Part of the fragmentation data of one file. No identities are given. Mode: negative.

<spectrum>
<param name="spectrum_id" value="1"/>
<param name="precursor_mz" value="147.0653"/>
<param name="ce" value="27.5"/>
<mz_array>70.093 72.992 73.995 75.007 147.065</mz_array>
<intensity_array>58 1000 34 398 319</intensity_array>
</spectrum>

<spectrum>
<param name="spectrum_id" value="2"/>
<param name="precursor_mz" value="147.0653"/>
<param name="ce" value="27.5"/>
<mz_array>57.033 59.013 71.013 71.049 72.992 73.995 75.007 83.049 85.028 87.008 101.023 101.059 103.039 118.050 129.018 147.065</mz_array>
<intensity_array>161 87 28 103 1000 25 474 26 513 550 41 52 54 23 102 375</intensity_array>
</spectrum>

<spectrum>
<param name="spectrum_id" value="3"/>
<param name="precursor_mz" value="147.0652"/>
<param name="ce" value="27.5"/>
<mz_array>65.013 72.992 73.995 75.007 105.045 106.040 120.019 147.065</mz_array>
<intensity_array>34 1000 22 521 22 23 21 382</intensity_array>
</spectrum>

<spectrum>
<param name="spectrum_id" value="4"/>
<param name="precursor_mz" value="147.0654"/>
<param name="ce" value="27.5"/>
<mz_array>57.033 59.012 71.012 71.049 72.992 73.995 75.007 85.028 87.008 101.060 103.039 129.018 147.065</mz_array>
<intensity_array>34 30 24 44 1000 23 459 96 51 30 22 24 379</intensity_array>
</spectrum>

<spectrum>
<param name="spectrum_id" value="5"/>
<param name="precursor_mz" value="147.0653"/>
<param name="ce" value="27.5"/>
<mz_array>59.012 64.018 65.013 65.997 71.012 72.992 73.995 75.007 77.013 79.029 91.029 92.024 105.045 106.040 107.024 119.024 119.049 120.019 120.055 121.039 147.065</mz_array>
<intensity_array>43 22 144 63 36 1000 23 457 29 26 25 21 48 100 21 22 58 51 38 45 392</intensity_array>
</spectrum>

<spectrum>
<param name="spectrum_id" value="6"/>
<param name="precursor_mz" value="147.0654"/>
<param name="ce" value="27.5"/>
<mz_array>70.921 72.992 75.007 104.906 147.065</mz_array>
<intensity_array>51 1000 509 20 354</intensity_array>
</spectrum>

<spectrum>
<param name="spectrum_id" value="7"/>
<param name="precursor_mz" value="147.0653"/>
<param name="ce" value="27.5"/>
<mz_array>57.033 59.012 71.012 72.992 75.007 85.028 87.008 119.049 147.065</mz_array>
<intensity_array>41 80 58 1000 486 55 35 20 314</intensity_array>
</spectrum>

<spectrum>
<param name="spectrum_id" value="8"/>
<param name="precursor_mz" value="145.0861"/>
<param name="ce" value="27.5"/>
<mz_array>65.013 97.065 99.080 100.084 118.040 119.024 127.075 145.086</mz_array>
<intensity_array>29 63 1000 55 52 27 23 271</intensity_array>
</spectrum>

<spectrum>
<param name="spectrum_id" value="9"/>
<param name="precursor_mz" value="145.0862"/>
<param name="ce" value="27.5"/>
<mz_array>50.002 55.920 57.033 64.018 65.013 65.997 71.013 71.049 74.023 83.049 87.007 91.029 99.044 99.080 101.060 103.017 116.024 117.034 118.029 118.040 119.024 130.028 143.070 145.086</mz_array>
<intensity_array>51 56 68 65 217 116 74 150 114 61 72 141 69 857 88 75 88 214 196 265 291 70 88 1000</intensity_array>
</spectrum>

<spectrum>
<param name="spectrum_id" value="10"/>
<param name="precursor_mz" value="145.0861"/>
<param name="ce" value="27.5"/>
<mz_array>65.013 77.013 97.065 99.080 100.084 118.029 118.040 119.024 127.075 143.070 145.086</mz_array>
<intensity_array>38 25 27 1000 66 21 95 37 21 20 319</intensity_array>
</spectrum>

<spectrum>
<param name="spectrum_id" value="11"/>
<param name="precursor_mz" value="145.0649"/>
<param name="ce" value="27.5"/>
<mz_array>65.013 77.013 81.045 99.080 101.059 102.047 103.017 103.054 105.032 117.033 118.029 118.040 119.024 130.041 131.045 143.049 145.065</mz_array>
<intensity_array>121 60 36 77 35 92 39 63 43 62 91 274 77 1000 47 77 598</intensity_array>
</spectrum>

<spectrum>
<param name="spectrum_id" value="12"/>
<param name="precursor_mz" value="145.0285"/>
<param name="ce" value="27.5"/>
<mz_array>65.013 65.997 66.008 77.013 83.049 90.009 91.029 99.080 105.032 116.024 117.033 118.029 118.039 119.024 119.036 145.028</mz_array>
<intensity_array>82 33 27 36 20 27 30 42 27 32 1000 49 107 86 25 396</intensity_array>
</spectrum>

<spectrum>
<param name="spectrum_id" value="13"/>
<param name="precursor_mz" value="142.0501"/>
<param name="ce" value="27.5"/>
<mz_array>58.028 71.012 85.028 87.008 98.060 100.039 101.043 124.987 142.050</mz_array>
<intensity_array>144 77 54 26 82 1000 28 106 64</intensity_array>
</spectrum>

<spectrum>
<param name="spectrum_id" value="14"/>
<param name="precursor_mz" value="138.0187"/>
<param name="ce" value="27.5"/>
<mz_array>94.037 108.021 109.024 111.007 138.019</mz_array>
<intensity_array>21 757 45 21 1000</intensity_array>
</spectrum>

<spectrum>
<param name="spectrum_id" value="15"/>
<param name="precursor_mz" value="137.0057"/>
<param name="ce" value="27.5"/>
<mz_array>77.964 93.033 94.037 108.020 109.029 137.006</mz_array>
<intensity_array>28 1000 52 82 62 513</intensity_array>
</spectrum>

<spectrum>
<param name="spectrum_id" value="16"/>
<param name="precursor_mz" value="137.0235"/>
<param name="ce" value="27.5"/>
<mz_array>93.033 94.037 137.023</mz_array>
<intensity_array>1000 62 140</intensity_array>
</spectrum>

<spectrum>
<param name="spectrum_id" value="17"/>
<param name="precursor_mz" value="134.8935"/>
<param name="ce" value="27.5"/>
<mz_array>99.925 100.925 107.049 134.894</mz_array>
<intensity_array>86 7 6 1000</intensity_array>
</spectrum>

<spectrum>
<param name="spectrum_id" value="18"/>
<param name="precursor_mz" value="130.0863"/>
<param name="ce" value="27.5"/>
<mz_array>71.022 71.026 73.028 82.911 85.028 87.044 130.086</mz_array>
<intensity_array>18 9 14 9 26 11 1000</intensity_array>
</spectrum>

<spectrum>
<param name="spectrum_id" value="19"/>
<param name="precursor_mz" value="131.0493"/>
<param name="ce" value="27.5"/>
<mz_array>73.067 83.068 102.046 103.054 104.058 131.050</mz_array>
<intensity_array>13 15 207 310 24 1000</intensity_array>
</spectrum>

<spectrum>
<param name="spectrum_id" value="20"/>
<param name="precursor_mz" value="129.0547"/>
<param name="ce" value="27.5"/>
<mz_array>55.018 57.033 59.013 65.013 67.017 68.997 71.012 72.992 73.028 80.964 83.013 83.049 85.028 85.065 86.060 88.040 91.018 99.008 101.023 111.007 129.055</mz_array>
<intensity_array>358 302 423 219 223 547 332 294 407 242 155 472 513 313 208 177 151 189 351 306 1000</intensity_array>
</spectrum>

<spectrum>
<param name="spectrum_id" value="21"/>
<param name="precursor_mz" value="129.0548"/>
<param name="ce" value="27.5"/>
<mz_array>51.904 57.033 59.013 67.017 68.997 69.993 71.013 72.992 73.028 83.013 85.028 87.007 88.039 99.007 111.008 129.055</mz_array>
<intensity_array>253 585 297 297 604 320 590 663 360 309 634 417 335 1000 631 697</intensity_array>
</spectrum>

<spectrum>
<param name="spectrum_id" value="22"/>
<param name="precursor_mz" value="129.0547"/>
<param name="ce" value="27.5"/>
<mz_array>52.957 57.033 57.925 67.017 71.012 72.992 73.028 83.049 85.065 88.039 99.008 101.023 103.016 129.055</mz_array>
<intensity_array>332 511 390 500 1000 500 547 416 847 484 416 453 384 942</intensity_array>
</spectrum>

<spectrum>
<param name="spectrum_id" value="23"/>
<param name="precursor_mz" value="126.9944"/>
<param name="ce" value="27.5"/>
<mz_array>55.017 59.012 71.013 81.033 83.013 83.049 85.028 85.039 91.018 99.007 110.908 126.995</mz_array>
<intensity_array>11 9 12 8 11 12 28 9 29 10 9 1000</intensity_array>
</spectrum>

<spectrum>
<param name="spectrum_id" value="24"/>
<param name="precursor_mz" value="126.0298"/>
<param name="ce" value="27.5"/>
<mz_array>55.018 55.029 59.013 66.009 68.024 71.013 71.024 81.033 83.011 83.049 85.028 85.040 91.018 96.019 98.024 98.035 99.007 126.030</mz_array>
<intensity_array>14 64 14 26 260 19 146 14 94 14 28 10 59 21 28 14 21 1000</intensity_array>
</spectrum>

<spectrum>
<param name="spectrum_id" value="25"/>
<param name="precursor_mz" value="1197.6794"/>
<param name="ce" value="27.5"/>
<mz_array>183.011 197.027 216.009 277.217 311.169 312.173 325.184 326.188 327.182</mz_array>
<intensity_array>358 75 20 22 1000 59 289 59 20</intensity_array>
</spectrum>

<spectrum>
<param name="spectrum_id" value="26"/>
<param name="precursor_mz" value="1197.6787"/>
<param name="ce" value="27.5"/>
<mz_array>88.934 96.959 183.012 184.018 197.027 230.024 255.232 256.236 277.218 311.169 325.184 326.186 327.185 344.775 415.042 452.277 453.280 537.656 573.875 651.472 1000.712 1197.673</mz_array>
<intensity_array>25 24 225 31 134 52 102 58 44 157 1000 194 84 32 34 41 35 30 35 31 36 36</intensity_array>
</spectrum>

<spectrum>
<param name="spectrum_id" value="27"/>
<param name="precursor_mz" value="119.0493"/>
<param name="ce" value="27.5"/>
<mz_array>50.002 59.012 65.013 65.997 68.013 71.013 73.028 91.029 91.054 92.013 93.008 93.034 119.049</mz_array>
<intensity_array>23 29 39 32 11 14 19 21 18 16 13 54 1000</intensity_array>
</spectrum>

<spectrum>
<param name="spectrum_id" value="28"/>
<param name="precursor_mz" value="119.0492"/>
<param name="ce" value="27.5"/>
<mz_array>50.002 65.013 65.997 68.013 77.013 91.029 91.054 92.013 92.024 93.008 93.033 117.034 119.049</mz_array>
<intensity_array>10 31 19 8 5 17 12 10 13 9 48 8 1000</intensity_array>
</spectrum>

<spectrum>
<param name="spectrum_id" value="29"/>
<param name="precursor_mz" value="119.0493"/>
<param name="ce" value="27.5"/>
<mz_array>50.002 59.012 64.018 65.013 65.997 68.013 77.013 79.029 79.956 91.029 91.054 92.013 92.024 93.008 93.033 104.025 117.033 119.049</mz_array>
<intensity_array>15 8 5 35 38 14 16 6 5 26 12 27 8 13 49 5 7 1000</intensity_array>
</spectrum>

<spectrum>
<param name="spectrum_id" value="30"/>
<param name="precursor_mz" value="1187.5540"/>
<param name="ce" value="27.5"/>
<mz_array>96.968 152.995 223.001 241.011 277.217 278.221 315.049 593.273 594.276</mz_array>
<intensity_array>64 481 66 132 285 20 62 1000 82</intensity_array>
</spectrum>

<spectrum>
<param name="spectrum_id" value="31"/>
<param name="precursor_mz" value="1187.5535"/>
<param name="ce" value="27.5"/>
<mz_array>96.968 152.995 223.001 241.012 277.217 315.049 593.273 594.276</mz_array>
<intensity_array>66 484 59 138 261 60 1000 82</intensity_array>
</spectrum>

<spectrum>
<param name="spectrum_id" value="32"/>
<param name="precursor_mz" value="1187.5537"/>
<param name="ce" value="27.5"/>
<mz_array>96.968 152.995 223.001 241.011 277.217 315.049 593.273 594.276</mz_array>
<intensity_array>68 517 69 140 311 62 1000 81</intensity_array>
</spectrum>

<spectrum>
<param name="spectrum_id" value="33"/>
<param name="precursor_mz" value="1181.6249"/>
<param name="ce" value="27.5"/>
<mz_array>152.995 227.032 277.217 278.221 505.257 506.260</mz_array>
<intensity_array>167 28 1000 47 914 57</intensity_array>
</spectrum>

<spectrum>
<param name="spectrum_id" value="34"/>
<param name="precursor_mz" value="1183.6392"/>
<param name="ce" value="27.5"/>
<mz_array>152.995 227.032 245.042 277.217 278.221 505.257 506.261</mz_array>
<intensity_array>189 21 20 1000 42 953 51</intensity_array>
</spectrum>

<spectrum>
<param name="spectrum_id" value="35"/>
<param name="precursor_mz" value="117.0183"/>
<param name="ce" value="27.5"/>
<mz_array>59.013 71.013 73.028 74.031 99.008 99.925 117.018</mz_array>
<intensity_array>21 27 1000 33 80 20 108</intensity_array>
</spectrum>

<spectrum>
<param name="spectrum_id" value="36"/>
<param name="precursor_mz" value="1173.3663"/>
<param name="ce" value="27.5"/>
<mz_array>163.003 176.011 211.040 213.055 215.035 239.034 241.050 255.030 256.037 257.045 267.030 270.017 283.025 284.032 285.040 311.020 312.027 313.035 377.067 406.069 407.074 621.146 715.188 716.191</mz_array>
<intensity_array>62 27 24 22 28 20 31 22 37 48 53 25 153 35 70 46 216 327 20 227 30 99 1000 86</intensity_array>
</spectrum>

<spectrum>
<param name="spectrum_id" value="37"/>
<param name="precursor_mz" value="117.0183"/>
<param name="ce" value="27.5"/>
<mz_array>73.028 74.032 99.007 99.925 117.018</mz_array>
<intensity_array>1000 28 81 22 126</intensity_array>
</spectrum>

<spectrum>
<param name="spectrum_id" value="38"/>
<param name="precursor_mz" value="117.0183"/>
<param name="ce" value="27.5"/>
<mz_array>73.028 74.032 99.008 117.018</mz_array>
<intensity_array>1000 29 76 98</intensity_array>
</spectrum>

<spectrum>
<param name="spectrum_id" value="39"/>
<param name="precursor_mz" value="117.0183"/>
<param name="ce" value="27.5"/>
<mz_array>73.028 74.032 99.008 117.018</mz_array>
<intensity_array>1000 31 91 108</intensity_array>
</spectrum>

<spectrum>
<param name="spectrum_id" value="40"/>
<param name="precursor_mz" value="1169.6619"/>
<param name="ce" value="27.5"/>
<mz_array>93.976 99.049 108.069 209.120 285.804 343.040 623.800 686.001 758.370</mz_array>
<intensity_array>687 691 653 764 685 1000 852 726 845</intensity_array>
</spectrum>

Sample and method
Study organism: Cucurbita moschata
MS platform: Q Exactive
Study: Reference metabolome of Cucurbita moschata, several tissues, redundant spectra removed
